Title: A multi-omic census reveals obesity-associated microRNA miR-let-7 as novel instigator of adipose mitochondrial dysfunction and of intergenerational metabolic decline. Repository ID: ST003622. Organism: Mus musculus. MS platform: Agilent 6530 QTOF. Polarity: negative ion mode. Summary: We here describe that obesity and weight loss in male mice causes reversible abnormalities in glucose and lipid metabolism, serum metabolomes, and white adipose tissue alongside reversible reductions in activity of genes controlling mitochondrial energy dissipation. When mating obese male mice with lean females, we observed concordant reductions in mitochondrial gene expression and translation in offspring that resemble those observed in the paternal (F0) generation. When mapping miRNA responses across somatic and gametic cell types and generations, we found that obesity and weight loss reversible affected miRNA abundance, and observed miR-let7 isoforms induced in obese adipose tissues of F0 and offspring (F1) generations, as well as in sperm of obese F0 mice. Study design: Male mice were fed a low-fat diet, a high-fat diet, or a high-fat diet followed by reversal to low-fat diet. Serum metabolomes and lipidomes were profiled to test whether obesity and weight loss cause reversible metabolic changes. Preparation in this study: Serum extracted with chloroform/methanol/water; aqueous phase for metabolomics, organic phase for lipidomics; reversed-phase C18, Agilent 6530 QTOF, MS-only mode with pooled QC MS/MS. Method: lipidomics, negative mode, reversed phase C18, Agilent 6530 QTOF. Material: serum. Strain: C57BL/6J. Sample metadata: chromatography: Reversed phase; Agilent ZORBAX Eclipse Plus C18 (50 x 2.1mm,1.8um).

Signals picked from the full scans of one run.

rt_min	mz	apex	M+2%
3.04	943.470	1.3e3	-
3.04	377.093	1.2e3	-
3.04	675.458	1.2e3	-
3.04	482.152	1.2e3	-
3.04	280.977	1.1e3	-
3.04	811.674	3.1e3	25
3.04	313.189	3.1e3	-
3.04	596.366	2.5e3	-
3.04	1051.667	2.2e3	30
3.04	405.221	2.1e3	-
3.04	479.251	2.1e3	-
3.04	969.665	2.0e3	-
3.04	597.360	1.8e3	-
3.04	555.215	1.7e3	-
3.04	430.155	1.5e3	-
3.04	599.220	1.1e3	-
3.04	403.123	1.1e3	-
3.04	297.081	1.1e3	-
3.05	473.210	3.1e3	-
3.05	517.216	2.4e3	-
3.05	155.002	1.9e3	-
3.05	660.233	1.6e3	-
3.05	352.218	1.5e3	-
3.05	1019.453	1.3e3	-
3.05	315.186	1.2e3	-
3.05	1133.671	1.2e3	-
3.05	378.097	1.2e3	-
3.06	323.220	2.5e3	-
3.06	531.251	1.5e3	-
3.06	171.094	1.4e3	-
3.06	375.175	1.2e3	-
3.06	569.229	1.2e3	-
3.06	493.348	1.1e3	-
3.07	741.233	2.7e3	-
3.07	750.533	2.6e3	-
3.07	747.251	1.7e3	-
3.07	823.234	1.6e3	-
3.07	665.461	1.2e3	-
3.08	224.023	2.6e3	-
3.08	320.998	1.3e3	-
3.08	118.968	1.3e3	-
3.08	583.463	1.3e3	-
3.08	655.418	1.2e3	-
3.09	641.417	3.0e3	-
3.09	469.257	2.2e3	-
3.09	819.523	1.4e3	-
3.10	306.025	2.2e3	-
3.10	490.283	1.3e3	-
3.11	509.329	2.2e3	-
3.11	242.173	1.9e3	-
3.12	423.147	1.4e3	-
3.12	633.030	1.2e3	-
3.12	362.981	1.1e3	-
3.13	499.170	2.8e3	-
3.13	641.410	2.3e3	-
3.13	130.943	1.4e3	-
3.13	759.495	1.9e3	-
3.13	422.138	1.7e3	-
3.13	413.283	1.1e3	-
3.13	538.999	1.1e3	-
3.14	551.029	2.2e3	-
3.14	195.084	1.5e3	-
3.14	620.450	1.4e3	-
3.14	620.999	1.2e3	-
3.14	633.037	1.2e3	-
3.15	627.015	2.1e3	-
3.15	181.069	1.4e3	-
3.15	373.009	1.3e3	-
3.15	619.394	1.3e3	-
3.15	402.999	1.1e3	-
3.16	293.241	1.5e3	-
3.16	358.995	1.3e3	-
3.16	709.019	1.1e3	-
3.17	388.028	1.4e3	-
3.17	423.138	1.3e3	-
3.17	490.350	1.3e3	-
3.18	493.251	1.9e3	-
3.18	239.095	1.9e3	-
3.18	223.139	1.6e3	-
3.18	203.027	1.1e3	-
3.18	155.003	1.5e3	-
3.18	576.428	1.5e3	-
3.18	620.438	1.3e3	-
3.18	520.905	1.2e3	-
3.18	619.403	1.1e3	-
3.19	559.467	2.6e3	-
3.19	633.483	2.0e3	-
3.19	723.472	1.7e3	-
3.19	546.417	1.6e3	-
3.20	513.242	1.9e3	-
3.20	686.247	1.7e3	-
3.20	585.215	1.4e3	-
3.20	341.261	1.3e3	-
3.21	641.465	2.4e3	-
3.21	715.476	1.8e3	-
3.21	776.543	1.6e3	-
3.21	625.233	1.1e3	-
3.22	475.263	2.8e3	-
3.22	421.212	2.6e3	-
3.22	505.268	2.6e3	-
3.22	908.482	2.2e3	-
3.22	557.270	1.9e3	-
3.22	670.482	1.6e3	-
3.22	765.467	1.5e3	-
3.22	809.493	1.1e3	-
3.23	543.231	2.7e3	29
3.23	623.374	2.7e3	-
3.23	1135.733	2.4e3	36
3.23	448.234	2.4e3	-
3.23	503.212	1.9e3	-
3.23	1211.718	1.5e3	-
3.23	602.452	1.4e3	-
3.23	792.858	1.4e3	-
3.23	1351.950	1.3e3	-
3.23	644.361	1.1e3	-
3.23	1129.714	2.9e3	34
3.23	683.461	2.9e3	36
3.23	965.707	2.8e3	32
3.23	341.201	2.0e3	-
3.23	601.456	2.0e3	-
3.23	581.227	1.9e3	-
3.23	417.313	1.9e3	-
3.23	989.484	1.8e3	-
3.23	503.215	1.8e3	-
3.23	401.131	1.6e3	-
3.23	727.492	1.6e3	-
3.23	1193.959	1.4e3	-
3.23	443.246	1.2e3	-
3.23	345.259	1.2e3	-
3.23	469.255	1.2e3	-
3.23	1217.734	1.2e3	-
3.23	597.232	1.1e3	-
3.24	431.237	2.6e3	-
3.24	609.476	2.0e3	-
3.24	441.249	1.6e3	-
3.24	833.499	1.5e3	-
3.24	375.178	1.5e3	-
3.24	692.266	1.4e3	-
3.24	721.462	1.2e3	-
3.24	1071.487	1.2e3	-
3.24	624.385	1.1e3	-
3.24	220.998	1.1e3	-
3.25	421.205	2.1e3	-
3.25	422.132	1.9e3	-
3.25	995.501	1.6e3	-
3.25	424.267	1.3e3	-
3.25	679.228	1.2e3	-
3.25	595.244	1.2e3	-
3.25	297.082	1.2e3	-
3.25	723.465	1.1e3	-
3.26	340.205	1.3e3	-
3.26	171.097	1.2e3	-
3.27	806.557	2.7e3	22
3.27	767.248	2.2e3	-
3.27	597.383	2.0e3	-
3.27	773.264	1.6e3	-
3.27	791.493	1.4e3	-
3.27	195.080	1.1e3	-
3.27	294.178	1.1e3	-
3.28	647.416	2.0e3	-
3.28	849.251	1.4e3	-
3.28	335.217	1.7e3	-
3.28	463.374	1.3e3	-
3.28	425.262	1.1e3	-
3.28	384.932	1.1e3	-
3.29	422.141	1.5e3	-
3.29	635.467	1.1e3	-
3.31	320.996	1.2e3	-
3.31	269.088	1.1e3	-
3.32	983.012	1.1e3	-
3.33	634.468	2.6e3	-
3.33	437.266	1.6e3	-
3.33	849.536	1.1e3	-
3.33	221.002	1.4e3	-
3.33	195.081	1.2e3	-
3.33	482.151	1.1e3	-
3.34	544.383	2.4e3	-
3.35	499.169	2.6e3	-
3.35	209.002	1.4e3	-
3.35	366.229	1.2e3	-
3.36	731.472	1.6e3	-
3.36	321.001	1.1e3	-
3.36	665.460	1.1e3	-
3.37	309.175	3.0e3	-
3.37	790.563	3.0e3	-
3.37	495.366	2.1e3	-
3.37	607.422	2.1e3	-
3.37	121.030	1.5e3	-
3.37	495.269	1.4e3	-
3.37	223.135	1.6e3	-
3.38	351.248	2.8e3	-
3.38	672.448	1.8e3	-
3.38	642.436	1.8e3	-
3.38	433.248	1.4e3	-
3.38	747.467	1.3e3	-
3.38	209.005	1.1e3	-
3.39	239.094	2.4e3	-
3.39	671.447	2.3e3	-
3.39	300.007	1.5e3	-
3.40	101.001	2.1e3	-
